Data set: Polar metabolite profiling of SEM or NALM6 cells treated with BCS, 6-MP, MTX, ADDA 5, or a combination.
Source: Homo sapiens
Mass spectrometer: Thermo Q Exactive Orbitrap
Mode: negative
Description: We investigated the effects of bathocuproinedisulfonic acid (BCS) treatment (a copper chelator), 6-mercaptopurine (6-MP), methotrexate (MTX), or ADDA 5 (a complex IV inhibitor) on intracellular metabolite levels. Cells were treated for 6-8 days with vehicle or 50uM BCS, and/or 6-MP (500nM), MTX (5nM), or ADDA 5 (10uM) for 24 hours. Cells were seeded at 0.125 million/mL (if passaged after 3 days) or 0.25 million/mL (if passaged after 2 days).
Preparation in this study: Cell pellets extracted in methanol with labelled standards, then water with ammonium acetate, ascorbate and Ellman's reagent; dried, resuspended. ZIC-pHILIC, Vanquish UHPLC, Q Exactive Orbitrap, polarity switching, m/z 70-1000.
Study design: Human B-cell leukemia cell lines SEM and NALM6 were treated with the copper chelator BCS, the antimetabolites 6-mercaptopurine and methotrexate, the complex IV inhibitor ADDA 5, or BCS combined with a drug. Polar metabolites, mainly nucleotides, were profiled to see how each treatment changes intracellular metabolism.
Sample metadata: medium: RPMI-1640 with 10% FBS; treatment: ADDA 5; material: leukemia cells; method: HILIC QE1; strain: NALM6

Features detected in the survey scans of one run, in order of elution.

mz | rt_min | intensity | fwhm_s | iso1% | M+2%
167.005 | 6.83 | 2.1e6 | 14 | - | -
381.049 | 6.83 | 1.9e6 | 8 | - | -
80.965 | 6.83 | 1.7e6 | 16 | - | -
229.987 | 6.83 | 1.5e6 | 6 | - | -
366.971 | 6.83 | 1.4e6 | 13 | 22 | -
189.021 | 6.83 | 1.1e6 | 13 | - | -
154.981 | 6.83 | 8.7e5 | 22 | - | -
74.025 | 6.83 | 7.1e5 | 55 | - | -
122.991 | 6.83 | 7.1e5 | 19 | - | -
231.032 | 6.83 | 6.6e5 | 4 | - | -
380.065 | 6.83 | 6.5e5 | 4 | - | -
169.008 | 6.83 | 6.5e5 | 14 | - | -
232.974 | 6.83 | 5.0e5 | 6 | - | -
380.053 | 6.83 | 4.9e5 | 6 | - | -
132.030 | 6.83 | 4.0e5 | 6 | - | -
320.998 | 6.86 | 7.4e6 | 5 | 15 | -
341.019 | 6.86 | 6.7e6 | 7 | 14 | 7
321.045 | 6.86 | 5.4e6 | 8 | - | -
313.024 | 6.86 | 4.0e6 | 6 | - | -
355.052 | 6.86 | 3.3e6 | 8 | 13 | -
323.008 | 6.86 | 2.8e6 | 7 | 9 | -
329.073 | 6.86 | 2.6e6 | 9 | - | -
487.041 | 6.86 | 2.3e6 | 6 | 22 | -
351.055 | 6.86 | 2.3e6 | 6 | - | -
299.062 | 6.86 | 2.2e6 | 8 | - | -
245.972 | 6.86 | 2.0e6 | 3 | - | -
293.050 | 6.86 | 1.9e6 | 8 | - | -
255.233 | 6.86 | 1.9e6 | 5 | - | -
418.996 | 6.86 | 1.8e6 | 6 | 14 | -
459.046 | 6.86 | 1.7e6 | 4 | - | -
229.977 | 6.86 | 1.7e6 | 6 | - | -
305.033 | 6.86 | 1.6e6 | 6 | - | -
262.062 | 6.86 | 1.6e6 | 6 | - | -
664.119 | 6.86 | 1.5e6 | 8 | 21 | -
277.038 | 6.86 | 1.5e6 | 4 | - | -
295.013 | 6.86 | 1.5e6 | 6 | - | -
515.035 | 6.86 | 1.2e6 | 6 | 37 | -
373.948 | 6.86 | 1.1e6 | 7 | - | -
343.035 | 6.86 | 1.1e6 | 6 | - | -
293.069 | 6.86 | 1.1e6 | 7 | - | -
315.034 | 6.86 | 1.0e6 | 5 | - | -
352.059 | 6.86 | 9.3e5 | 5 | - | -
391.002 | 6.86 | 9.0e5 | 4 | - | -
135.071 | 6.86 | 8.9e5 | 8 | - | -
365.013 | 6.86 | 7.8e5 | 8 | - | -
446.991 | 6.86 | 7.5e5 | 7 | - | -
325.024 | 6.86 | 7.5e5 | 4 | - | -
157.124 | 6.86 | 7.0e5 | 21 | - | -
124.988 | 6.86 | 6.9e5 | 11 | - | -
364.042 | 6.86 | 6.7e5 | 8 | - | -
351.013 | 6.86 | 6.4e5 | 6 | - | -
377.994 | 6.86 | 6.4e5 | 4 | - | -
353.019 | 6.86 | 6.3e5 | 7 | - | -
393.050 | 6.86 | 6.0e5 | 4 | - | -
367.070 | 6.86 | 5.9e5 | 5 | - | -
586.993 | 6.86 | 5.8e5 | 6 | - | -
351.003 | 6.86 | 5.3e5 | 8 | - | -
373.063 | 6.86 | 5.2e5 | 4 | - | -
275.022 | 6.86 | 5.0e5 | 4 | - | -
181.026 | 6.86 | 4.9e5 | 10 | - | -
381.970 | 6.86 | 4.5e5 | 4 | - | -
275.041 | 6.86 | 4.1e5 | 5 | - | -
123.999 | 6.91 | 7.3e6 | 8 | - | -
263.058 | 6.91 | 7.2e6 | 6 | 10 | 3
363.038 | 6.91 | 7.1e6 | 7 | - | -
349.039 | 6.91 | 7.1e6 | 4 | - | -
320.998 | 6.91 | 5.5e6 | 4 | - | -
106.996 | 6.91 | 4.8e6 | 21 | - | -
369.014 | 6.91 | 4.4e6 | 7 | 13 | -
291.053 | 6.91 | 3.8e6 | 7 | 12 | -
229.959 | 6.91 | 3.4e6 | 7 | 11 | 9
364.991 | 6.91 | 3.2e6 | 3 | - | -
155.993 | 6.91 | 2.3e6 | 18 | - | -
365.053 | 6.91 | 2.2e6 | 6 | - | -
277.057 | 6.91 | 2.0e6 | 9 | - | -
353.054 | 6.91 | 1.9e6 | 6 | - | -
382.966 | 6.91 | 1.9e6 | 7 | 21 | 12
426.938 | 6.91 | 1.6e6 | 6 | - | -
362.042 | 6.91 | 1.4e6 | 8 | - | -
276.988 | 6.91 | 1.4e6 | 4 | - | -
563.949 | 6.91 | 1.2e6 | 4 | 35 | -
151.994 | 6.91 | 1.2e6 | 6 | - | -
247.046 | 6.91 | 1.1e6 | 5 | - | -
311.069 | 6.91 | 1.0e6 | 6 | - | -
290.057 | 6.91 | 9.9e5 | 7 | - | -
340.967 | 6.91 | 9.4e5 | 6 | - | -
260.993 | 6.91 | 7.8e5 | 9 | - | -
249.043 | 6.91 | 7.7e5 | 4 | - | -
380.987 | 6.91 | 7.5e5 | 9 | - | -
377.035 | 6.91 | 7.4e5 | 9 | - | -
394.009 | 6.91 | 6.6e5 | 6 | - | -
247.063 | 6.91 | 6.6e5 | 5 | - | -
291.009 | 6.91 | 6.2e5 | 5 | - | -
350.054 | 6.91 | 5.6e5 | 6 | - | -
247.027 | 6.91 | 5.5e5 | 6 | - | -
304.036 | 6.91 | 5.5e5 | 5 | - | -
137.025 | 6.91 | 5.3e5 | 8 | - | -
378.050 | 6.91 | 5.2e5 | 5 | - | -
333.028 | 6.91 | 5.2e5 | 4 | - | -
310.056 | 6.91 | 5.0e5 | 5 | - | -
